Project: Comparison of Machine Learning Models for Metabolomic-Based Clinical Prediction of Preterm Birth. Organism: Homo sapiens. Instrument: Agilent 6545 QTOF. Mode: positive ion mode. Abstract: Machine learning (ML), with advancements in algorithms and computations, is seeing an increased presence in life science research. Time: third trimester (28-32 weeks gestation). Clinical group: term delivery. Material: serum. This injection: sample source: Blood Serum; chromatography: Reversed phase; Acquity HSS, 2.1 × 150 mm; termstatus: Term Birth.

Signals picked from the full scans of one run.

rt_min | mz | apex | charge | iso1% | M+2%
9.30 | 111.117 | 5.4e2 | - | - | -
9.31 | 295.189 | 1.1e3 | - | - | -
9.31 | 571.354 | 1.3e3 | 2 | 49 | -
9.32 | 239.161 | 5.4e2 | - | - | -
9.32 | 388.744 | 1.0e3 | - | - | -
9.33 | 549.341 | 2.0e3 | 1 | 20 | -
9.33 | 431.296 | 3.2e3 | 1 | 23 | -
9.33 | 546.864 | 5.6e2 | 2 | 63 | -
9.34 | 651.410 | 5.0e2 | - | - | -
9.35 | 261.182 | 6.3e2 | - | - | -
9.35 | 494.322 | 3.6e3 | 1 | 19 | -
9.35 | 516.304 | 1.0e3 | - | - | -
9.35 | 549.843 | 9.8e2 | - | - | -
9.35 | 266.638 | 9.7e2 | 2 | 40 | -
9.35 | 366.229 | 8.9e2 | - | - | -
9.36 | 365.172 | 1.2e3 | 1 | 21 | -
9.36 | 490.310 | 5.4e2 | - | - | -
9.37 | 326.196 | 7.9e2 | - | - | -
9.37 | 317.207 | 6.4e2 | - | - | -
9.37 | 354.227 | 5.8e2 | - | - | -
9.38 | 415.210 | 1.3e3 | - | - | -
9.39 | 336.164 | 6.0e2 | - | - | -
9.39 | 221.151 | 5.8e2 | - | - | -
9.39 | 227.082 | 5.4e2 | - | - | -
9.40 | 629.396 | 5.7e2 | - | - | -
9.40 | 345.202 | 5.0e2 | - | - | -
9.41 | 329.207 | 1.8e3 | - | - | -
9.41 | 527.830 | 1.3e3 | - | - | -
9.42 | 527.329 | 2.3e3 | - | - | -
9.42 | 439.229 | 1.1e3 | - | - | -
9.42 | 309.204 | 6.3e2 | - | - | -
9.42 | 237.146 | 5.0e2 | - | - | -
9.43 | 186.185 | 1.2e3 | - | - | -
9.43 | 524.850 | 6.0e2 | - | - | -
9.43 | 291.156 | 1.1e3 | - | - | -
9.44 | 502.837 | 8.2e2 | 2 | 56 | -
9.45 | 666.445 | 1.5e3 | - | - | -
9.46 | 485.145 | 1.9e3 | 1 | 23 | -
9.46 | 505.315 | 3.4e3 | 1 | 17 | -
9.46 | 607.384 | 6.7e2 | - | - | -
9.46 | 367.208 | 6.1e2 | - | - | -
9.46 | 513.244 | 5.8e2 | - | - | -
9.46 | 528.332 | 5.1e2 | - | - | -
9.47 | 478.291 | 5.2e2 | - | - | -
9.48 | 337.104 | 2.1e3 | 1 | 18 | -
9.48 | 505.817 | 1.6e3 | - | - | -
9.49 | 325.176 | 5.7e2 | - | - | -
9.49 | 387.270 | 5.9e2 | - | - | -
9.49 | 251.162 | 5.1e2 | - | - | -
9.51 | 644.401 | 7.0e2 | - | - | -
9.51 | 317.171 | 1.6e3 | - | - | -
9.51 | 585.370 | 6.3e2 | - | - | -
9.51 | 239.127 | 5.8e2 | - | - | -
9.51 | 348.130 | 5.0e2 | - | - | -
9.52 | 368.114 | 7.6e2 | - | - | -
9.52 | 311.197 | 6.4e2 | - | - | -
9.52 | 346.132 | 6.2e2 | - | - | -
9.52 | 480.824 | 9.8e2 | - | - | -
9.52 | 359.218 | 9.0e2 | - | - | -
9.52 | 502.291 | 4.9e2 | - | - | -
9.53 | 341.208 | 2.2e3 | 1 | 16 | -
9.53 | 283.187 | 9.4e2 | - | - | -
9.53 | 233.150 | 8.3e2 | - | - | -
9.54 | 259.166 | 1.0e3 | - | - | -
9.54 | 616.461 | 5.8e2 | - | - | -
9.54 | 288.632 | 6.9e2 | - | - | -
9.54 | 472.311 | 6.1e2 | - | - | -
9.56 | 478.320 | 2.1e3 | 1 | 35 | -
9.56 | 239.665 | 8.0e2 | - | - | -
9.56 | 504.304 | 6.2e2 | - | - | -
9.57 | 482.322 | 1.4e3 | - | - | -
9.57 | 357.278 | 1.1e3 | - | - | -
9.57 | 200.201 | 8.4e2 | - | - | -
9.57 | 260.638 | 6.2e2 | - | - | -
9.57 | 563.358 | 5.6e2 | - | - | -
9.57 | 568.337 | 4.9e2 | - | - | -
9.57 | 450.297 | 6.3e2 | - | - | -
9.57 | 481.326 | 5.4e2 | - | - | -
9.58 | 438.204 | 1.1e3 | - | - | -
9.58 | 566.320 | 1.5e3 | 1 | 31 | -
9.58 | 462.292 | 7.5e2 | - | - | -
9.58 | 292.148 | 5.5e2 | - | - | -
9.60 | 291.647 | 1.5e3 | - | - | -
9.60 | 458.811 | 1.1e3 | 2 | 48 | -
9.61 | 284.331 | 1.2e3 | - | - | -
9.61 | 622.389 | 1.1e3 | - | - | -
9.61 | 347.161 | 1.1e3 | 1 | 30 | -
9.62 | 245.152 | 8.3e2 | - | - | -
9.63 | 622.890 | 7.4e2 | - | - | -
9.63 | 311.126 | 9.9e2 | - | - | -
9.63 | 481.276 | 8.6e2 | - | - | -
9.63 | 439.235 | 8.1e2 | - | - | -
9.63 | 325.197 | 5.3e2 | - | - | -
9.63 | 572.435 | 5.3e2 | - | - | -
9.63 | 513.246 | 4.9e2 | - | - | -
9.64 | 335.217 | 1.3e3 | - | - | -
9.64 | 313.096 | 1.2e3 | - | - | -
9.64 | 317.172 | 1.0e3 | - | - | -
9.64 | 252.127 | 6.7e2 | - | - | -
9.64 | 211.100 | 5.7e2 | - | - | -
9.64 | 597.897 | 5.4e2 | - | - | -
9.64 | 90.976 | 4.8e2 | - | - | -
9.64 | 500.273 | 1.3e3 | 1 | 31 | -
9.64 | 258.623 | 1.1e3 | - | - | -
9.64 | 285.102 | 7.6e2 | - | - | -
9.65 | 428.285 | 5.7e2 | - | - | -
9.65 | 282.622 | 5.3e2 | - | - | -
9.65 | 282.167 | 4.8e2 | - | - | -
9.65 | 855.563 | 9.1e2 | - | - | -
9.65 | 250.179 | 6.2e2 | - | - | -
9.65 | 201.976 | 5.8e2 | - | - | -
9.65 | 548.274 | 5.7e2 | - | - | -
9.66 | 600.877 | 9.5e2 | 2 | 39 | -
9.66 | 333.166 | 6.2e2 | - | - | -
9.66 | 259.128 | 6.0e2 | - | - | -
9.67 | 436.798 | 1.1e3 | 2 | 53 | -
9.67 | 270.623 | 1.1e3 | - | - | -
9.68 | 600.376 | 1.4e3 | 1 | 26 | -
9.68 | 524.273 | 1.1e3 | - | - | -
9.68 | 440.279 | 5.9e2 | - | - | -
9.68 | 578.363 | 2.0e3 | 2 | 68 | -
9.69 | 411.198 | 8.7e2 | - | - | -
9.69 | 271.168 | 7.3e2 | - | - | -
9.69 | 575.884 | 6.1e2 | - | - | -
9.69 | 140.068 | 2.4e3 | - | - | -
9.69 | 294.205 | 2.3e3 | 1 | 21 | -
9.70 | 271.657 | 6.0e2 | - | - | -
9.70 | 651.426 | 5.7e2 | - | - | -
9.71 | 287.130 | 1.3e3 | 1 | 28 | -
9.71 | 303.646 | 8.9e2 | 2 | 41 | -
9.71 | 853.528 | 7.5e2 | 1 | 55 | -
9.71 | 281.644 | 5.2e2 | - | - | -
9.72 | 627.297 | 3.3e3 | 1 | 28 | -
9.72 | 289.631 | 1.2e3 | 2 | 41 | -
9.72 | 287.632 | 1.1e3 | 2 | 33 | -
9.72 | 548.298 | 8.9e2 | 2 | 56 | -
9.72 | 546.795 | 7.1e2 | 2 | 69 | -
9.72 | 550.302 | 6.6e2 | 2 | 56 | -
9.72 | 288.633 | 2.9e3 | 2 | 33 | -
9.72 | 801.986 | 1.6e3 | 2 | 91 | -
9.72 | 607.400 | 9.1e2 | - | - | -
9.72 | 558.292 | 7.5e2 | 2 | 48 | -
9.72 | 619.255 | 6.4e2 | - | - | -
9.72 | 798.978 | 5.8e2 | 2 | 114 | -
9.72 | 844.474 | 5.2e2 | 2 | 92 | -
9.73 | 621.280 | 8.8e2 | - | - | -
9.73 | 201.204 | 8.3e2 | - | - | -
9.73 | 563.311 | 5.6e2 | - | - | -
9.73 | 560.297 | 5.1e2 | - | - | -
9.73 | 604.290 | 1.3e3 | - | - | -
9.73 | 813.986 | 8.7e2 | 2 | 106 | -
9.73 | 812.540 | 7.2e2 | - | - | -
9.73 | 559.294 | 6.4e2 | - | - | -
9.74 | 563.374 | 1.5e3 | 1 | 26 | -
9.74 | 634.306 | 5.5e2 | - | - | -
9.74 | 551.312 | 2.1e3 | 2 | 59 | -
9.74 | 514.392 | 4.8e2 | - | - | -
9.75 | 519.349 | 2.6e3 | - | - | -
9.75 | 453.244 | 2.6e3 | 1 | 21 | -
9.75 | 811.537 | 1.7e3 | - | - | -
9.75 | 300.632 | 7.7e2 | 2 | 42 | -
9.75 | 651.297 | 5.7e2 | - | - | -
9.76 | 347.182 | 1.5e3 | - | - | -
9.76 | 426.341 | 6.3e2 | - | - | -
9.76 | 341.207 | 5.3e2 | - | - | -
9.77 | 470.367 | 6.1e2 | - | - | -
9.77 | 379.172 | 5.8e2 | - | - | -
9.77 | 414.785 | 8.0e2 | - | - | -
9.78 | 219.195 | 2.6e3 | 1 | 11 | -
9.78 | 417.765 | 1.6e3 | 2 | 37 | -
9.78 | 553.871 | 8.6e2 | - | - | -
9.78 | 236.221 | 1.3e3 | - | - | -
9.78 | 264.253 | 6.1e2 | - | - | -
9.79 | 414.236 | 5.7e2 | - | - | -
9.80 | 411.271 | 1.8e3 | 1 | 23 | -
9.80 | 314.341 | 6.5e2 | - | - | -
9.80 | 325.176 | 5.4e2 | - | - | -
9.80 | 528.409 | 4.9e2 | - | - | -
9.80 | 554.373 | 5.3e2 | - | - | -
9.81 | 556.349 | 2.5e3 | 2 | 63 | -
9.81 | 363.177 | 9.8e2 | - | - | -
9.81 | 149.024 | 9.2e2 | - | - | -
9.81 | 327.213 | 4.8e2 | - | - | -
9.82 | 767.511 | 2.7e3 | - | - | -
9.82 | 454.291 | 9.6e2 | 1 | 27 | -
9.83 | 249.182 | 1.0e3 | - | - | -
9.83 | 415.287 | 5.0e2 | - | - | -
9.83 | 347.160 | 1.0e3 | - | - | -
9.83 | 179.588 | 8.2e2 | - | - | -
9.83 | 223.104 | 6.8e2 | - | - | -
9.84 | 202.591 | 1.5e3 | 2 | 29 | -
9.84 | 535.339 | 8.0e2 | - | - | -
9.84 | 411.197 | 5.2e2 | - | - | -
9.84 | 391.163 | 1.9e3 | 1 | 19 | -
9.84 | 437.192 | 1.5e3 | - | - | -
9.84 | 531.859 | 1.1e3 | - | - | -
9.85 | 768.513 | 9.1e2 | - | - | -
9.85 | 311.197 | 1.1e3 | - | - | -
9.85 | 379.208 | 1.0e3 | - | - | -
9.86 | 395.250 | 3.6e3 | 2 | 41 | -
9.86 | 372.346 | 1.2e3 | 1 | 27 | -
9.86 | 532.360 | 6.2e2 | - | - | -
9.86 | 471.288 | 4.8e2 | - | - | -
9.87 | 673.422 | 6.1e2 | 2 | 88 | -
9.89 | 251.125 | 5.1e2 | - | - | -
9.90 | 271.188 | 3.1e3 | 1 | 12 | -
9.90 | 339.213 | 1.7e3 | 1 | 22 | -
9.91 | 434.224 | 1.9e3 | 1 | 23 | -
9.91 | 509.845 | 1.3e3 | 2 | 62 | -
9.91 | 297.146 | 6.9e2 | - | - | -
9.93 | 351.213 | 5.2e2 | - | - | -
9.93 | 512.825 | 2.3e3 | - | - | -
9.93 | 373.236 | 1.1e3 | - | - | -
9.93 | 501.332 | 7.6e2 | - | - | -
9.94 | 651.409 | 9.6e2 | 2 | 81 | -
9.95 | 315.194 | 1.2e3 | - | - | -
9.95 | 310.156 | 5.8e2 | - | - | -
9.95 | 317.207 | 5.7e2 | - | - | -
9.95 | 718.529 | 5.1e2 | - | - | -
9.96 | 489.338 | 3.0e3 | - | - | -
9.96 | 142.976 | 1.1e3 | - | - | -
9.96 | 332.221 | 4.9e2 | - | - | -
9.97 | 185.588 | 1.6e3 | 2 | 23 | -
9.97 | 161.096 | 9.1e2 | - | - | -
9.97 | 194.593 | 8.7e2 | - | - | -
9.98 | 370.257 | 2.3e3 | 1 | 24 | -
9.98 | 331.187 | 2.1e3 | - | - | -
9.98 | 299.161 | 1.4e3 | - | - | -
9.98 | 546.354 | 8.7e2 | - | - | -
9.98 | 215.106 | 7.8e2 | 2 | 40 | -
9.98 | 206.101 | 7.3e2 | - | - | -
9.98 | 393.157 | 6.7e2 | - | - | -
9.99 | 629.898 | 1.1e3 | 2 | 42 | -
9.99 | 395.202 | 4.9e2 | - | - | -
10.00 | 487.832 | 1.6e3 | 2 | 47 | -
10.00 | 479.319 | 7.4e2 | - | - | -
10.00 | 626.918 | 5.5e2 | - | - | -
10.00 | 629.396 | 1.6e3 | 1 | 29 | -
10.00 | 570.358 | 5.2e2 | - | - | -
10.03 | 476.273 | 2.0e3 | 1 | 23 | -
10.03 | 246.623 | 1.2e3 | 2 | 24 | -
10.03 | 539.318 | 1.0e3 | - | - | -
10.03 | 505.310 | 5.0e2 | - | - | -
10.03 | 305.208 | 4.9e2 | - | - | -
10.03 | 495.294 | 4.8e2 | - | - | -
10.04 | 269.208 | 1.7e3 | - | - | -
10.04 | 257.150 | 5.9e2 | - | - | -
10.05 | 235.166 | 8.1e2 | - | - | -
10.06 | 607.885 | 1.3e3 | - | - | -
10.06 | 429.142 | 7.0e2 | - | - | -
10.06 | 604.905 | 6.4e2 | - | - | -
10.06 | 255.192 | 4.9e2 | - | - | -
10.06 | 327.192 | 8.0e2 | - | - | -
10.07 | 329.207 | 2.5e3 | 1 | 19 | -
10.07 | 279.194 | 1.1e3 | - | - | -
10.07 | 313.234 | 8.8e2 | - | - | -
10.08 | 607.383 | 2.4e3 | 1 | 24 | -
10.09 | 465.819 | 1.5e3 | 2 | 45 | -
10.10 | 457.306 | 6.7e2 | 2 | 54 | -
10.10 | 674.502 | 5.6e2 | - | - | -
10.11 | 467.260 | 2.2e3 | 1 | 27 | -
10.11 | 313.669 | 5.7e2 | - | - | -
10.11 | 295.642 | 7.7e2 | - | - | -
10.11 | 349.059 | 6.4e2 | - | - | -
10.11 | 526.302 | 5.8e2 | - | - | -
10.12 | 586.308 | 2.5e3 | 1 | 25 | -
10.12 | 297.146 | 2.4e3 | 2 | 40 | -
10.12 | 580.290 | 1.3e3 | - | - | -
10.12 | 595.255 | 5.4e2 | - | - | -
10.12 | 524.800 | 5.3e2 | - | - | -
10.12 | 603.298 | 2.3e3 | 1 | 27 | -
10.12 | 991.669 | 1.4e3 | 1 | 54 | -
10.12 | 765.986 | 1.3e3 | 2 | 86 | -
10.12 | 298.144 | 1.1e3 | 2 | 28 | -
10.12 | 913.605 | 8.4e2 | 1 | 47 | -
10.12 | 296.145 | 8.0e2 | - | - | -
10.12 | 618.245 | 5.9e2 | - | - | -
10.12 | 525.298 | 5.8e2 | - | - | -
10.12 | 762.976 | 5.4e2 | 2 | 75 | -
10.12 | 269.643 | 5.1e2 | - | - | -
10.13 | 597.280 | 1.1e3 | - | - | -
10.13 | 445.312 | 8.6e2 | - | - | -
10.13 | 307.166 | 7.0e2 | - | - | -
10.13 | 534.291 | 6.0e2 | - | - | -
10.14 | 276.633 | 8.7e2 | - | - | -
10.14 | 214.216 | 5.7e2 | - | - | -
10.14 | 582.892 | 7.7e2 | 2 | 66 | -
10.14 | 540.317 | 7.5e2 | - | - | -
10.14 | 499.347 | 5.8e2 | - | - | -
10.15 | 298.177 | 2.8e3 | 1 | 18 | -
10.15 | 98.984 | 2.3e3 | - | - | -
10.15 | 292.654 | 1.6e3 | 2 | 34 | -
10.15 | 524.299 | 9.7e2 | - | - | -
10.15 | 585.370 | 2.8e3 | - | - | -
10.15 | 140.068 | 2.0e3 | - | - | -
10.15 | 293.208 | 5.6e2 | - | - | -
10.15 | 555.317 | 4.9e2 | - | - | -
10.16 | 312.229 | 1.7e3 | - | - | -
10.17 | 212.053 | 5.4e2 | - | - | -
10.18 | 341.207 | 5.0e2 | - | - | -
10.18 | 585.872 | 1.5e3 | 2 | 46 | -
10.18 | 605.327 | 5.4e2 | - | - | -
10.19 | 869.578 | 1.1e3 | 1 | 51 | -
10.20 | 443.806 | 1.3e3 | 2 | 51 | -
10.22 | 435.293 | 6.0e2 | - | - | -
10.22 | 630.477 | 4.8e2 | - | - | -
10.22 | 446.786 | 2.4e3 | - | - | -
10.22 | 349.161 | 6.6e2 | - | - | -
10.22 | 552.365 | 5.3e2 | 2 | 66 | -
10.22 | 321.239 | 4.9e2 | - | - | -
10.23 | 319.223 | 1.3e3 | 1 | 20 | -
10.23 | 544.336 | 1.2e3 | - | - | -
10.23 | 140.951 | 7.5e2 | - | - | -
10.23 | 702.443 | 5.5e2 | - | - | -
10.24 | 522.354 | 3.0e3 | 1 | 25 | -
10.25 | 280.654 | 9.2e2 | 2 | 34 | -
10.25 | 475.959 | 4.8e2 | - | - | -
10.25 | 560.879 | 1.1e3 | - | - | -
10.28 | 561.381 | 6.7e2 | - | - | -
10.28 | 424.773 | 2.1e3 | - | - | -
10.28 | 476.293 | 5.1e2 | - | - | -
10.29 | 325.141 | 5.4e2 | - | - | -
10.30 | 825.552 | 1.6e3 | - | - | -
10.30 | 204.138 | 1.3e3 | - | - | -
10.30 | 243.135 | 8.7e2 | - | - | -
10.30 | 680.430 | 8.1e2 | 2 | 70 | -
10.30 | 91.504 | 3.2e3 | - | - | -
10.30 | 372.273 | 2.6e3 | 1 | 20 | -
10.30 | 425.275 | 5.9e2 | - | - | -
10.31 | 293.208 | 1.3e3 | - | - | -
10.31 | 203.599 | 1.2e3 | - | - | -
10.31 | 281.210 | 6.7e2 | - | - | -
10.31 | 253.143 | 4.9e2 | - | - | -
10.31 | 541.846 | 2.4e3 | 2 | 34 | -
10.31 | 371.179 | 5.8e2 | - | - | -
10.31 | 413.280 | 4.8e2 | - | - | -
10.32 | 826.556 | 6.3e2 | - | - | -
10.32 | 421.793 | 9.2e2 | 2 | 54 | -
10.32 | 665.441 | 6.0e2 | - | - | -
10.32 | 92.503 | 5.6e2 | - | - | -
10.34 | 538.866 | 1.3e3 | 2 | 56 | -
10.34 | 592.409 | 7.7e2 | - | - | -
10.34 | 440.311 | 6.3e2 | - | - | -
10.34 | 530.353 | 6.0e2 | - | - | -
10.35 | 480.307 | 2.1e3 | 1 | 28 | -
10.35 | 621.416 | 1.1e3 | 1 | 33 | -
10.35 | 502.289 | 6.8e2 | - | - | -
10.35 | 259.631 | 4.8e2 | - | - | -
10.36 | 238.626 | 6.4e2 | - | - | -
10.37 | 577.391 | 1.7e3 | 1 | 32 | -
10.37 | 178.088 | 1.1e3 | - | - | -
10.37 | 591.406 | 3.4e3 | - | - | -
10.37 | 331.186 | 3.0e3 | 1 | 16 | -
10.37 | 194.593 | 2.2e3 | 2 | 24 | -
10.37 | 658.417 | 1.2e3 | - | - | -
10.37 | 460.278 | 1.0e3 | - | - | -
10.37 | 333.165 | 6.7e2 | - | - | -
10.37 | 461.283 | 6.7e2 | - | - | -
10.37 | 399.173 | 5.9e2 | - | - | -
10.38 | 335.181 | 7.5e2 | - | - | -
10.38 | 354.262 | 5.4e2 | - | - | -
10.39 | 658.918 | 7.8e2 | - | - | -
10.39 | 533.364 | 2.9e3 | 1 | 24 | -
10.39 | 249.184 | 1.2e3 | - | - | -
10.39 | 569.298 | 4.9e2 | - | - | -
10.40 | 528.409 | 5.5e2 | - | - | -
10.41 | 402.258 | 2.8e3 | - | - | -
10.41 | 531.352 | 2.0e3 | 1 | 27 | -
10.41 | 285.153 | 1.6e3 | 2 | 37 | -
10.41 | 365.134 | 9.9e2 | 1 | 25 | -
10.41 | 548.378 | 7.7e2 | - | - | -
10.41 | 285.203 | 1.6e3 | 1 | 15 | -
10.41 | 513.340 | 6.2e2 | - | - | -
10.42 | 781.526 | 2.5e3 | 1 | 38 | -
10.42 | 516.853 | 1.4e3 | 2 | 57 | -
10.42 | 484.383 | 7.5e2 | - | - | -
10.42 | 633.926 | 5.4e2 | - | - | -
10.42 | 636.906 | 1.1e3 | 2 | 48 | -
10.42 | 263.198 | 9.0e2 | - | - | -
10.42 | 508.338 | 7.5e2 | 2 | 52 | -
10.43 | 520.334 | 1.1e3 | - | - | -
10.43 | 402.759 | 1.1e3 | - | - | -
10.43 | 440.356 | 6.6e2 | - | - | -
10.44 | 524.360 | 8.6e2 | - | - | -
10.44 | 636.404 | 1.7e3 | - | - | -
10.44 | 289.641 | 1.0e3 | 2 | 45 | -
10.44 | 247.226 | 7.2e2 | - | - | -
10.44 | 308.278 | 7.1e2 | - | - | -
10.44 | 290.639 | 5.9e2 | - | - | -
10.44 | 396.330 | 5.6e2 | - | - | -
10.45 | 533.148 | 6.5e2 | - | - | -
10.45 | 292.284 | 5.5e2 | - | - | -
10.45 | 291.252 | 5.1e2 | - | - | -
10.46 | 331.223 | 2.2e3 | - | - | -
10.46 | 317.208 | 8.1e2 | - | - | -
10.46 | 336.310 | 6.9e2 | - | - | -
10.46 | 104.107 | 9.7e2 | - | - | -
10.47 | 623.296 | 5.3e2 | - | - | -
10.47 | 259.649 | 7.2e2 | - | - | -
10.48 | 480.343 | 2.4e3 | - | - | -
